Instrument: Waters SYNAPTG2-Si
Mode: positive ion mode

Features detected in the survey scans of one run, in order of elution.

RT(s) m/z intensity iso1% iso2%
424 174.928 1.2e3 - -
424 199.009 1.2e3 - -
425 242.175 9.9e3 42 -
425 361.144 4.9e3 47 -
425 336.567 4.8e3 55 -
425 324.420 2.9e3 - -
425 324.621 2.7e3 - -
425 389.610 2.4e3 46 -
426 306.128 1.2e4 10 -
426 300.646 1.2e4 22 -
426 480.193 1.1e4 44 -
426 266.077 9.1e3 34 -
426 349.815 8.8e3 48 -
426 290.190 8.6e3 50 -
426 312.230 8.3e3 41 -
426 434.781 8.1e3 56 -
426 312.284 7.7e3 38 -
426 291.641 7.0e3 21 -
426 275.111 6.9e3 - -
426 394.170 6.8e3 - -
426 400.676 6.5e3 39 -
426 582.256 6.3e3 - -
426 539.225 6.0e3 41 -
426 299.128 5.7e3 - -
426 144.081 5.3e3 - -
426 452.692 5.0e3 44 -
426 146.059 4.6e3 - -
426 371.152 4.0e3 - -
426 477.665 3.9e3 44 -
426 118.065 3.8e3 - -
426 460.205 3.7e3 - -
426 372.159 3.7e3 - -
426 306.799 3.5e3 33 -
426 338.146 3.4e3 - -
426 291.083 3.0e3 - -
426 460.691 2.9e3 - -
426 243.084 2.9e3 - -
426 524.221 2.2e3 - -
426 252.677 2.2e3 - -
426 259.117 2.1e3 - -
426 320.137 2.0e3 - -
426 315.205 1.8e3 - -
426 265.578 1.8e3 - -
426 302.130 1.7e3 - -
426 351.208 1.4e3 - -
426 460.473 1.2e3 - -
427 323.103 7.6e3 17 -
427 114.036 6.4e3 - -
427 425.200 5.0e3 - -
427 352.161 4.9e3 - -
427 493.679 4.8e3 36 -
427 321.473 4.4e3 32 -
427 310.802 4.1e3 61 -
427 288.689 3.9e3 22 -
427 384.583 3.8e3 65 -
427 139.051 3.4e3 - -
427 502.507 3.3e3 - -
427 335.106 3.2e3 - -
427 203.092 2.4e3 - -
427 460.223 2.3e3 - -
427 576.373 2.3e3 - -
427 313.466 2.0e3 - -
427 325.135 1.7e3 - -
427 594.092 1.5e3 - -
427 481.706 1.4e3 - -
427 317.713 1.4e3 - -
427 405.775 1.4e3 - -
427 252.927 1.3e3 - -
427 386.180 1.2e3 - -
427 466.197 1.2e3 - -
428 314.127 6.3e3 - -
428 359.734 2.7e3 - -
428 288.939 2.3e3 - -
428 478.976 2.0e3 84 -
428 317.881 1.8e3 - -
428 324.819 1.7e3 - -
428 485.694 1.7e3 - -
428 323.472 1.6e3 - -
428 501.160 1.5e3 89 -
428 287.787 1.5e3 - -
428 381.256 1.4e3 - -
428 416.763 1.4e3 - -
429 199.157 8.7e3 - -
429 247.126 8.3e3 - -
429 136.062 8.3e3 - -
429 359.484 4.3e3 31 -
429 344.825 1.5e3 - -
429 287.988 1.4e3 - -
429 365.078 1.3e3 - -
429 315.814 1.2e3 - -
430 322.195 1.0e4 31 -
430 271.178 8.3e3 - -
430 266.119 4.9e3 - -
430 502.173 4.8e3 24 -
430 376.249 2.9e3 59 -
430 344.423 2.8e3 - -
430 344.624 2.5e3 - -
430 463.785 2.5e3 59 -
430 105.069 2.3e3 - -
430 502.840 2.2e3 52 -
430 227.501 1.9e3 - -
430 531.233 1.7e3 - -
430 303.190 1.6e3 - -
430 202.108 1.5e3 - -
430 403.918 1.5e3 - -
430 401.262 1.4e3 - -
430 392.140 1.4e3 - -
430 430.527 1.3e3 - -
430 430.275 1.3e3 - -
432 196.134 1.1e4 - -
432 599.392 8.4e3 - -
432 323.161 3.2e3 - -
432 275.513 2.7e3 61 -
432 296.062 2.6e3 39 -
432 309.525 2.3e3 65 -
432 484.788 2.0e3 60 -
432 369.908 1.9e3 80 -
432 323.862 1.9e3 - -
432 313.691 1.8e3 - -
432 133.075 1.6e3 - -
432 334.551 1.4e3 - -
432 348.476 1.4e3 - -
432 178.122 1.2e3 - -
433 343.199 8.5e3 31 -
433 350.622 7.3e3 - -
433 435.159 5.8e3 27 -
433 316.177 4.5e3 - -
433 205.084 4.1e3 - -
433 350.123 3.7e3 - -
433 332.609 2.5e3 - -
433 340.619 2.4e3 - -
433 449.174 2.0e3 - -
433 214.917 1.9e3 - -
433 213.110 1.9e3 - -
433 559.964 1.6e3 74 -
433 439.191 1.6e3 - -
433 560.134 1.4e3 - -
433 313.186 1.3e3 - -
433 351.620 1.3e3 - -
433 113.948 1.2e3 - -
433 335.170 1.2e3 - -
434 158.096 1.0e4 - -
434 552.044 8.2e3 39 48
434 380.606 5.0e3 54 -
434 234.097 4.1e3 - -
434 339.087 4.0e3 - -
434 279.779 3.8e3 - -
434 515.117 2.8e3 - -
434 529.556 2.7e3 - -
434 583.379 2.4e3 60 -
434 453.171 1.9e3 - -
434 483.645 1.9e3 81 -
434 551.046 1.8e3 - -
434 417.149 1.7e3 - -
434 348.623 1.7e3 - -
434 426.870 1.7e3 - -
434 503.445 1.5e3 - -
434 206.153 1.5e3 - -
434 348.125 1.5e3 - -
434 250.152 1.3e3 - -
434 529.807 1.2e3 - -
434 327.210 1.2e3 - -
435 389.254 6.5e3 65 -
435 292.192 5.1e3 32 -
435 467.286 5.0e3 40 -
435 292.442 4.1e3 - -
435 340.229 3.4e3 - -
435 144.079 3.3e3 - -
435 362.986 3.1e3 43 -
435 380.107 2.6e3 - -
435 363.236 2.3e3 - -
435 290.591 2.0e3 - -
435 327.608 1.7e3 - -
435 223.488 1.6e3 - -
435 290.791 1.4e3 - -
435 347.226 1.4e3 - -
435 231.120 1.3e3 - -
436 453.942 6.8e3 - -
436 454.193 6.4e3 - -
436 470.228 4.1e3 48 -
436 160.111 3.0e3 - -
436 470.479 2.8e3 - -
436 548.575 2.0e3 - -
436 347.427 1.9e3 - -
436 342.863 1.9e3 - -
436 378.956 1.3e3 - -
436 347.626 1.2e3 - -
437 404.479 8.4e3 45 -
437 404.731 6.9e3 - -
437 538.973 4.5e3 98 -
437 96.080 2.6e3 - -
437 300.599 2.2e3 - -
437 79.054 1.7e3 - -
437 594.737 1.6e3 - -
437 435.714 1.3e3 - -
438 477.065 7.8e3 32 -
438 548.724 6.2e3 51 -
438 182.081 4.9e3 - -
438 384.064 3.6e3 - -
438 299.600 2.7e3 - -
438 430.678 2.5e3 - -
438 423.670 2.4e3 - -
438 290.812 2.3e3 65 -
438 456.049 2.1e3 - -
438 554.610 1.8e3 - -
438 336.886 1.4e3 - -
438 359.156 1.3e3 - -
438 417.088 1.3e3 - -
439 201.108 9.8e3 - -
439 366.151 5.5e3 53 -
439 360.152 2.3e3 - -
439 287.101 1.9e3 - -
439 413.142 1.8e3 - -
439 381.672 1.7e3 - -
439 389.480 1.6e3 - -
439 382.185 1.4e3 - -
439 281.100 1.2e3 - -
440 550.930 4.3e3 92 -
440 413.696 3.3e3 - -
440 184.093 2.5e3 - -
440 469.204 2.4e3 66 -
440 413.447 2.3e3 - -
440 446.054 1.9e3 - -
440 550.277 1.8e3 - -
440 551.681 1.6e3 - -
440 370.756 1.4e3 - -
440 465.461 1.4e3 - -
440 465.708 1.3e3 - -
440 281.185 1.3e3 - -
440 398.679 1.2e3 - -
441 176.090 1.2e4 8 -
441 388.920 5.7e3 - -
441 319.136 5.0e3 - -
441 367.128 4.6e3 - -
441 301.205 4.4e3 - -
441 328.200 3.9e3 50 -
441 553.613 2.5e3 71 -
441 584.579 2.3e3 91 -
441 490.079 2.3e3 - -
441 415.460 2.1e3 55 -
441 193.138 2.0e3 - -
441 132.077 1.8e3 - -
441 356.135 1.7e3 - -
442 521.059 6.0e3 - -
442 378.100 4.7e3 67 -
442 130.064 4.4e3 - -
442 291.941 4.1e3 - -
442 521.260 3.7e3 - -
442 520.860 3.3e3 - -
442 379.102 2.7e3 - -
442 377.602 1.5e3 - -
443 174.091 6.9e3 - -
443 388.178 3.1e3 39 -
443 333.551 2.9e3 37 -
443 584.830 2.5e3 - -
443 521.459 1.8e3 - -
443 249.594 1.3e3 - -
444 142.069 1.0e4 - -
444 327.102 9.0e3 - -
444 133.565 8.5e3 - -
444 554.289 6.9e3 - -
444 295.153 6.0e3 - -
444 233.184 5.8e3 - -
444 153.578 4.7e3 - -
444 475.577 4.1e3 - -
444 340.467 3.7e3 - -
444 358.119 3.2e3 - -
444 580.782 3.1e3 - -
444 328.115 2.6e3 - -
444 510.585 2.3e3 79 -
444 249.482 1.8e3 - -
444 161.565 1.6e3 - -
444 314.460 1.6e3 - -
444 491.301 1.4e3 - -
444 165.032 1.4e3 - -
444 588.293 1.4e3 - -
445 139.123 3.9e3 - -
445 285.242 3.5e3 28 -
445 466.689 2.4e3 - -
445 396.065 1.5e3 69 -
445 570.046 1.2e3 - -
445 463.289 1.2e3 - -
446 379.174 1.1e4 29 -
446 306.128 1.1e4 43 -
446 350.207 7.2e3 35 -
446 278.185 5.2e3 22 -
446 257.170 4.0e3 - -
446 230.154 3.8e3 - -
446 359.819 3.4e3 - -
446 399.670 1.9e3 46 -
446 480.194 1.8e3 - -
446 380.161 1.7e3 - -
446 425.775 1.5e3 - -
447 259.200 4.2e3 - -
447 181.086 3.2e3 - -
447 471.273 3.2e3 59 -
447 471.524 2.6e3 - -
447 407.188 2.2e3 - -
447 382.665 1.7e3 - -
447 380.155 1.5e3 - -
447 351.153 1.5e3 - -
447 310.801 1.4e3 - -
447 330.212 1.3e3 - -
448 418.909 6.3e3 73 -
448 488.082 5.1e3 36 -
448 144.173 5.0e3 - -
448 502.073 4.9e3 - -
448 533.036 4.2e3 - -
448 501.872 3.7e3 - -
448 502.273 3.6e3 - -
448 396.893 3.2e3 54 -
448 453.186 2.7e3 62 -
448 594.092 2.0e3 - -
448 427.047 1.8e3 - -
448 235.049 1.5e3 - -
448 349.814 1.3e3 62 -
449 453.941 1.0e4 50 -
449 439.677 6.5e3 42 -
449 371.514 5.9e3 43 -
449 125.059 5.9e3 - -
449 183.101 3.2e3 - -
449 256.191 2.3e3 - -
449 454.693 2.3e3 - -
449 462.982 2.2e3 - -
449 426.049 2.1e3 78 -
449 456.034 1.4e3 83 -
449 502.674 1.4e3 - -
449 487.083 1.3e3 - -
449 597.248 1.2e3 - -
449 292.141 1.2e3 - -
450 416.229 1.1e4 - -
450 345.109 6.9e3 - -
450 438.210 5.8e3 - -
450 332.871 4.2e3 - -
450 219.608 3.7e3 - -
450 379.209 3.6e3 40 -
450 463.232 2.7e3 - -
450 556.767 1.8e3 - -
450 246.123 1.3e3 - -
450 414.182 1.2e3 - -
451 454.193 8.5e3 - -
451 356.578 7.7e3 - -
451 183.078 6.4e3 - -
451 409.105 5.9e3 - -
451 377.081 4.0e3 - -
451 418.071 3.3e3 - -
451 517.260 2.5e3 69 -
451 144.080 2.4e3 - -
451 389.610 2.4e3 - -
451 363.161 2.0e3 - -
451 305.799 1.6e3 - -
451 420.067 1.4e3 - -
453 358.075 9.2e3 34 -
453 272.186 9.0e3 - -
453 114.091 7.7e3 - -
453 214.159 6.6e3 - -
453 311.804 2.8e3 - -
453 365.082 1.7e3 - -
453 155.107 1.6e3 - -
453 114.036 1.2e3 - -
453 392.093 1.2e3 - -
454 387.061 7.1e3 59 -
454 439.217 6.3e3 - -
454 352.079 6.3e3 - -
454 335.107 5.7e3 - -
454 160.043 5.0e3 - -
454 305.148 4.4e3 - -
454 386.179 3.5e3 43 -
454 351.156 3.4e3 - -
454 241.084 3.3e3 - -
454 336.109 3.0e3 - -
454 502.173 2.8e3 79 -
454 503.278 2.8e3 - -
454 417.044 2.7e3 - -
454 377.959 2.5e3 - -
454 223.095 2.4e3 - -
454 314.124 2.2e3 - -
454 575.083 1.8e3 - -
454 139.076 1.8e3 - -
454 163.039 1.7e3 - -
454 165.090 1.6e3 - -
454 343.070 1.5e3 - -
454 121.063 1.3e3 - -
455 474.235 8.6e3 - -
455 229.097 4.2e3 - -
455 388.059 3.8e3 48 -
455 171.149 3.2e3 - -
455 364.083 2.7e3 41 -
455 320.466 2.6e3 47 -
455 515.116 2.4e3 - -
455 212.175 2.3e3 - -
455 320.138 2.3e3 - -
455 510.194 1.9e3 - -
455 139.074 1.9e3 - -
455 153.138 1.7e3 - -
455 555.598 1.7e3 - -
455 477.664 1.6e3 68 -
455 319.114 1.4e3 - -
455 194.118 1.4e3 - -
456 393.154 5.2e3 - -
